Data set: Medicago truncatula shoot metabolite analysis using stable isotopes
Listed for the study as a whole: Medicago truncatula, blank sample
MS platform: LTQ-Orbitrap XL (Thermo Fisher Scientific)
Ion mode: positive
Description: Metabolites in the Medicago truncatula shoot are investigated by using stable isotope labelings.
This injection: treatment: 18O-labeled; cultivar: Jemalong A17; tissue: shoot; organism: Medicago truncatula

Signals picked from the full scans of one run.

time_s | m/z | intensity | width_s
1929 | 479.104 | 4.1e5 | 9
1929 | 952.465 | 3.1e5 | 7
1929 | 253.102 | 2.8e5 | 12
1929 | 231.050 | 2.6e5 | 10
1929 | 105.613 | 1.8e5 | 9
1929 | 461.093 | 1.7e5 | 7
1929 | 127.039 | 1.5e5 | 10
1929 | 287.038 | 1.5e5 | 10
1929 | 553.177 | 1.4e5 | 9
1929 | 515.125 | 1.2e5 | 9
1929 | 710.386 | 1.2e5 | 10
1929 | 571.188 | 1.1e5 | 7
1929 | 305.018 | 1.1e5 | 14
1929 | 542.282 | 1.1e5 | 10
1930 | 505.197 | 5.6e5 | 16
1930 | 512.307 | 3.7e5 | 10
1930 | 484.286 | 2.3e5 | 12
1930 | 971.438 | 2.0e5 | 12
1930 | 484.263 | 1.2e5 | 21
1936 | 271.049 | 4.6e5 | 12
1936 | 470.260 | 2.1e5 | 12
1936 | 103.050 | 1.4e5 | 951
1942 | 592.358 | 1.4e5 | 11
1944 | 482.260 | 3.1e5 | 14
1944 | 487.216 | 1.0e5 | 16
1956 | 167.013 | 3.0e5 | 213
1956 | 125.986 | 1.9e5 | 212
1965 | 307.130 | 5.2e5 | 11
1965 | 803.471 | 5.0e5 | 11
1965 | 588.324 | 4.0e5 | 11
1965 | 249.061 | 3.2e5 | 11
1965 | 306.128 | 2.7e5 | 11
1965 | 613.253 | 2.5e5 | 11
1965 | 339.118 | 2.0e5 | 11
1965 | 820.497 | 1.9e5 | 11
1965 | 303.108 | 1.6e5 | 11
1965 | 801.467 | 1.6e5 | 11
1965 | 593.279 | 1.6e5 | 11
1965 | 795.454 | 1.3e5 | 11
1965 | 111.117 | 1.2e5 | 11
1965 | 620.363 | 1.2e5 | 9
1965 | 323.123 | 1.1e5 | 11
1967 | 231.050 | 4.9e5 | 11
1967 | 357.128 | 2.5e5 | 11
1967 | 305.112 | 2.5e5 | 11
1967 | 127.039 | 2.4e5 | 11
1967 | 485.249 | 2.3e5 | 11
1967 | 129.128 | 1.5e5 | 11
1967 | 611.248 | 1.4e5 | 11
1967 | 571.297 | 1.4e5 | 11
1967 | 105.018 | 1.4e5 | 11
1967 | 145.050 | 1.2e5 | 11
1967 | 321.107 | 1.1e5 | 11
1974 | 316.285 | 1.3e5 | 9
1976 | 494.228 | 1.2e5 | 12
1983 | 335.197 | 1.2e5 | 12
1990 | 644.313 | 1.5e5 | 9
1992 | 1045.559 | 5.5e5 | 11
1992 | 565.777 | 4.9e5 | 14
1992 | 1073.554 | 4.0e5 | 14
1992 | 116.842 | 3.5e5 | 14
1992 | 564.774 | 2.5e5 | 14
1992 | 1071.549 | 2.4e5 | 14
1992 | 545.263 | 2.2e5 | 14
1992 | 116.953 | 1.9e5 | 12
1992 | 116.619 | 1.7e5 | 14
1992 | 117.064 | 1.5e5 | 9
1992 | 1069.545 | 1.1e5 | 12
1997 | 318.289 | 6.3e5 | 9
1997 | 677.272 | 1.8e5 | 11
1999 | 350.218 | 1.1e5 | 30
2002 | 575.305 | 2.3e5 | 11
2004 | 592.332 | 2.9e5 | 11
2004 | 590.328 | 1.6e5 | 11
2004 | 597.287 | 1.5e5 | 14
2004 | 249.061 | 1.1e5 | 14
2004 | 573.301 | 1.1e5 | 11
2006 | 105.505 | 4.0e5 | 11
2009 | 971.522 | 6.2e5 | 14
2009 | 514.760 | 4.6e5 | 14
2009 | 969.517 | 4.1e5 | 14
2009 | 513.758 | 2.6e5 | 14
2009 | 105.282 | 2.5e5 | 11
2009 | 105.616 | 2.5e5 | 11
2009 | 967.513 | 2.2e5 | 11
2009 | 494.247 | 2.0e5 | 18
2009 | 105.727 | 1.9e5 | 11
2009 | 965.509 | 1.7e5 | 11
2009 | 105.393 | 1.3e5 | 11
2009 | 968.013 | 1.1e5 | 11
2013 | 489.231 | 4.4e5 | 11
2013 | 353.145 | 1.0e5 | 11
2025 | 457.332 | 1.9e5 | 12
2025 | 696.396 | 1.5e5 | 12
2025 | 679.370 | 1.2e5 | 12
2025 | 701.351 | 1.1e5 | 12
2027 | 503.337 | 1.6e5 | 12
2027 | 557.321 | 1.5e5 | 12
2029 | 102.034 | 3.6e5 | 61
2029 | 228.269 | 3.1e5 | 9
